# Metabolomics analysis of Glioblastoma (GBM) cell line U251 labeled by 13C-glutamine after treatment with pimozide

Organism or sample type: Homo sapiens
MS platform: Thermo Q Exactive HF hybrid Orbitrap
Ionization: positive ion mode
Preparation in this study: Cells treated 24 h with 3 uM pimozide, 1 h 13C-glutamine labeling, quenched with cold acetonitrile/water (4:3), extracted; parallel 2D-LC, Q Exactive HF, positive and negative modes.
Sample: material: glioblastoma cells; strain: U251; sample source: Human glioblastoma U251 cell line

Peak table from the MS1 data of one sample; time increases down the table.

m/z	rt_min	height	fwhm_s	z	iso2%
194.048	4.84	2.1e5	2	-	-
186.034	4.84	1.6e5	59	-	-
344.181	4.84	2.0e5	2	-	-
558.316	4.84	4.4e5	2	1	-
508.375	4.85	5.1e5	2	1	-
510.391	4.85	5.1e5	2	1	-
282.278	4.85	5.1e5	3	-	-
554.282	4.85	2.1e5	2	-	-
556.298	4.85	2.1e5	2	1	-
520.338	4.85	1.9e5	3	1	-
176.074	4.86	4.7e5	5	1	-
530.286	4.86	4.9e5	2	1	-
508.307	4.86	1.5e5	2	-	-
494.324	4.87	8.7e5	2	1	-
482.359	4.87	7.7e5	2	1	-
298.273	4.87	3.6e5	2	1	-
302.305	4.87	3.1e5	2	1	-
282.119	4.87	1.8e5	3	-	-
491.360	4.88	1.5e5	2	1	-
364.195	4.88	1.7e5	57	-	-
254.102	4.89	5.4e5	2	1	-
468.309	4.90	3.2e5	2	1	-
144.065	4.90	3.0e5	3	-	-
232.154	4.91	4.9e5	9	1	-
158.081	4.91	2.5e5	2	-	-
428.248	4.92	2.1e5	49	-	-
511.301	4.93	2.0e5	2	-	-
246.126	4.93	1.6e5	8	-	-
263.084	4.94	6.9e5	4	1	-
205.081	4.94	1.9e5	2	-	-
191.048	4.94	1.0e6	2	1	4
252.109	4.94	2.9e5	3	-	-
200.091	4.97	1.1e6	2	1	-
172.097	4.97	1.8e5	3	-	-
240.084	4.97	2.1e5	2	-	-
203.081	4.97	1.6e5	9	-	-
466.328	4.97	2.4e5	2	1	-
206.102	4.97	2.1e5	3	-	-
221.092	4.98	4.2e5	10	-	-
218.102	4.98	2.7e5	3	-	-
464.314	4.99	1.5e5	2	1	-
532.340	5.01	2.1e5	2	1	-
438.297	5.01	2.5e5	2	-	-
530.323	5.02	3.3e5	2	-	-
390.235	5.02	1.7e5	3	2	-
188.128	5.02	2.3e5	58	-	-
218.138	5.03	4.0e5	22	-	-
528.304	5.03	2.1e5	4	1	-
377.227	5.03	2.1e5	3	-	-
526.289	5.03	1.9e5	2	1	-
276.126	5.03	1.9e5	4	-	-
394.242	5.03	1.9e5	52	-	-
412.253	5.03	1.5e5	55	-	-
84.044	5.04	2.0e5	45	-	-
482.324	5.05	5.1e5	2	1	-
502.292	5.05	4.7e5	2	-	-
152.107	5.05	3.0e5	7	-	-
183.084	5.05	1.7e5	23	-	-
480.309	5.06	6.3e5	2	1	-
148.060	5.10	1.8e5	12	-	-
279.159	5.10	1.8e5	66	-	-
162.076	5.12	4.6e5	3	-	-
355.062	5.13	6.1e5	2	1	-
227.127	5.13	1.8e5	59	-	-
320.206	5.13	1.6e5	58	-	-
292.175	5.14	3.5e5	57	-	-
118.122	5.14	3.4e5	12	-	-
354.211	5.14	3.3e5	58	1	-
366.211	5.14	2.8e5	57	-	-
338.217	5.14	2.6e5	57	-	-
322.185	5.14	2.4e5	79	1	-
109.101	5.14	2.3e5	60	-	-
306.190	5.14	2.3e5	57	-	-
143.081	5.14	2.2e5	57	-	-
304.175	5.14	2.1e5	56	-	-
350.216	5.14	1.8e5	57	1	-
162.058	5.14	8.0e5	5	1	6
290.159	5.14	3.5e5	37	-	-
202.071	5.14	3.2e5	2	-	-
280.175	5.14	2.3e5	54	-	-
156.065	5.14	1.7e5	3	-	-
260.148	5.14	1.6e5	59	-	-
276.180	5.14	1.5e5	58	-	-
125.059	5.15	1.9e5	58	-	-
131.070	5.15	1.7e5	51	-	-
274.164	5.15	1.6e5	59	-	-
348.200	5.15	2.0e5	57	-	-
132.077	5.15	1.7e5	58	-	-
266.159	5.15	1.5e5	28	-	-
185.164	5.16	3.0e5	24	-	-
316.284	5.17	1.9e5	3	1	-
96.044	5.18	2.4e5	4	-	-
122.096	5.18	1.0e6	69	-	-
138.091	5.18	6.6e5	101	-	-
437.133	5.22	1.7e5	18	-	-
76.153	5.25	1.9e5	4	-	-
98.512	5.25	1.6e5	42	-	-
88.112	5.26	4.5e5	8	-	-
173.984	5.27	4.1e5	54	-	-
192.069	5.28	7.6e5	4	-	-
